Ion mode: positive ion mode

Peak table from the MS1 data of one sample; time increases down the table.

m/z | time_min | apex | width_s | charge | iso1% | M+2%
433.344 | 15.76 | 5.9e1 | 11 | - | - | -
699.587 | 15.76 | 5.8e1 | 8 | - | - | -
502.421 | 15.76 | 5.7e1 | 6 | - | - | -
700.529 | 15.76 | 5.4e1 | 5 | - | - | -
514.518 | 15.76 | 4.8e1 | 11 | - | - | -
354.195 | 15.76 | 3.9e1 | 3 | - | - | -
542.561 | 15.76 | 3.6e1 | 5 | - | - | -
101.510 | 15.76 | 3.5e1 | 7 | - | - | -
686.173 | 15.76 | 3.4e1 | 7 | - | - | -
141.960 | 15.76 | 3.1e1 | 6 | - | - | -
604.571 | 15.77 | 1.2e2 | 6 | - | - | -
553.531 | 15.77 | 9.4e1 | 16 | - | - | -
571.473 | 15.77 | 9.2e1 | 4 | - | - | -
465.403 | 15.77 | 8.8e1 | 18 | - | - | -
478.426 | 15.77 | 8.4e1 | 28 | - | - | -
479.430 | 15.77 | 8.1e1 | 3 | - | - | -
545.463 | 15.77 | 8.1e1 | 10 | - | - | -
463.393 | 15.77 | 6.5e1 | 6 | - | - | -
448.373 | 15.77 | 6.3e1 | 12 | - | - | -
659.494 | 15.77 | 5.6e1 | 6 | - | - | -
790.572 | 15.77 | 5.1e1 | 6 | - | - | -
103.959 | 15.77 | 4.7e1 | 48 | - | - | -
569.569 | 15.77 | 4.5e1 | 5 | - | - | -
371.280 | 15.77 | 3.7e1 | 4 | - | - | -
401.285 | 15.78 | 1.1e2 | 16 | - | - | -
438.384 | 15.78 | 1.1e2 | 13 | - | - | -
584.481 | 15.78 | 1.0e2 | 6 | - | - | -
511.491 | 15.78 | 9.6e1 | 14 | - | - | -
397.213 | 15.78 | 9.5e1 | 8 | - | - | -
662.634 | 15.78 | 6.9e1 | 4 | - | - | -
451.392 | 15.78 | 6.6e1 | 6 | - | - | -
619.577 | 15.78 | 6.5e1 | 9 | - | - | -
313.242 | 15.78 | 6.4e1 | 7 | - | - | -
649.628 | 15.78 | 5.0e1 | 7 | - | - | -
394.346 | 15.78 | 4.8e1 | 6 | - | - | -
291.256 | 15.78 | 4.1e1 | 6 | - | - | -
467.350 | 15.78 | 3.8e1 | 3 | - | - | -
714.546 | 15.78 | 3.3e1 | 5 | - | - | -
341.282 | 15.78 | 3.1e1 | 4 | - | - | -
577.534 | 15.79 | 1.0e2 | 9 | - | - | -
504.443 | 15.79 | 9.8e1 | 39 | - | - | -
453.403 | 15.79 | 8.0e1 | 13 | - | - | -
463.381 | 15.79 | 7.7e1 | 6 | - | - | -
447.357 | 15.79 | 7.5e1 | 4 | - | - | -
541.432 | 15.79 | 6.0e1 | 4 | - | - | -
351.269 | 15.79 | 4.3e1 | 17 | - | - | -
434.357 | 15.79 | 4.2e1 | 5 | - | - | -
509.477 | 15.80 | 1.0e2 | 27 | - | - | -
692.605 | 15.80 | 1.0e2 | 4 | - | - | -
501.399 | 15.80 | 6.3e1 | 4 | - | - | -
273.170 | 15.80 | 5.4e1 | 10 | - | - | -
591.552 | 15.80 | 1.1e2 | 12 | - | - | -
543.441 | 15.80 | 9.8e1 | 20 | - | - | -
533.468 | 15.80 | 9.3e1 | 13 | - | - | -
644.591 | 15.80 | 8.4e1 | 11 | - | - | -
443.333 | 15.80 | 7.3e1 | 21 | - | - | -
609.600 | 15.80 | 6.9e1 | 7 | - | - | -
527.527 | 15.80 | 6.5e1 | 6 | - | - | -
663.460 | 15.80 | 4.8e1 | 5 | - | - | -
353.286 | 15.80 | 4.6e1 | 9 | - | - | -
669.554 | 15.80 | 3.7e1 | 6 | - | - | -
409.920 | 15.80 | 3.7e1 | 4 | - | - | -
702.674 | 15.80 | 3.2e1 | 6 | - | - | -
542.434 | 15.81 | 1.2e2 | 15 | - | - | -
481.439 | 15.81 | 9.7e1 | 4 | - | - | -
410.924 | 15.81 | 8.8e1 | 10 | - | - | -
517.429 | 15.81 | 8.3e1 | 7 | - | - | -
516.439 | 15.81 | 8.2e1 | 9 | - | - | -
380.323 | 15.81 | 7.5e1 | 9 | - | - | -
411.359 | 15.81 | 6.5e1 | 7 | - | - | -
573.419 | 15.81 | 5.4e1 | 4 | - | - | -
658.620 | 15.81 | 5.4e1 | 4 | - | - | -
355.292 | 15.81 | 5.1e1 | 7 | - | - | -
486.487 | 15.81 | 4.0e1 | 5 | - | - | -
625.631 | 15.81 | 4.0e1 | 9 | - | - | -
494.807 | 15.81 | 3.9e1 | 9 | - | - | -
689.506 | 15.81 | 3.5e1 | 4 | - | - | -
195.129 | 15.81 | 2.8e1 | 4 | - | - | -
396.331 | 15.82 | 1.1e2 | 30 | - | - | -
610.604 | 15.82 | 9.7e1 | 3 | - | - | -
437.376 | 15.82 | 7.9e1 | 8 | - | - | -
435.360 | 15.82 | 7.4e1 | 11 | - | - | -
583.480 | 15.82 | 6.4e1 | 19 | - | - | -
671.577 | 15.82 | 5.5e1 | 4 | - | - | -
282.278 | 15.82 | 5.4e1 | 15 | - | - | -
471.464 | 15.82 | 3.7e1 | 4 | - | - | -
645.485 | 15.82 | 3.6e1 | 3 | - | - | -
547.486 | 15.83 | 1.1e2 | 6 | - | - | -
544.476 | 15.83 | 1.0e2 | 13 | - | - | -
519.456 | 15.83 | 9.4e1 | 19 | - | - | -
559.479 | 15.83 | 8.5e1 | 15 | - | - | -
490.416 | 15.83 | 7.9e1 | 4 | - | - | -
465.408 | 15.83 | 7.6e1 | 2 | - | - | -
554.443 | 15.83 | 7.0e1 | 4 | - | - | -
408.357 | 15.83 | 6.8e1 | 15 | - | - | -
464.414 | 15.83 | 6.7e1 | 14 | - | - | -
556.571 | 15.83 | 4.6e1 | 7 | - | - | -
401.280 | 15.84 | 1.1e2 | 3 | - | - | -
558.491 | 15.84 | 1.1e2 | 8 | - | - | -
504.437 | 15.84 | 9.8e1 | 5 | - | - | -
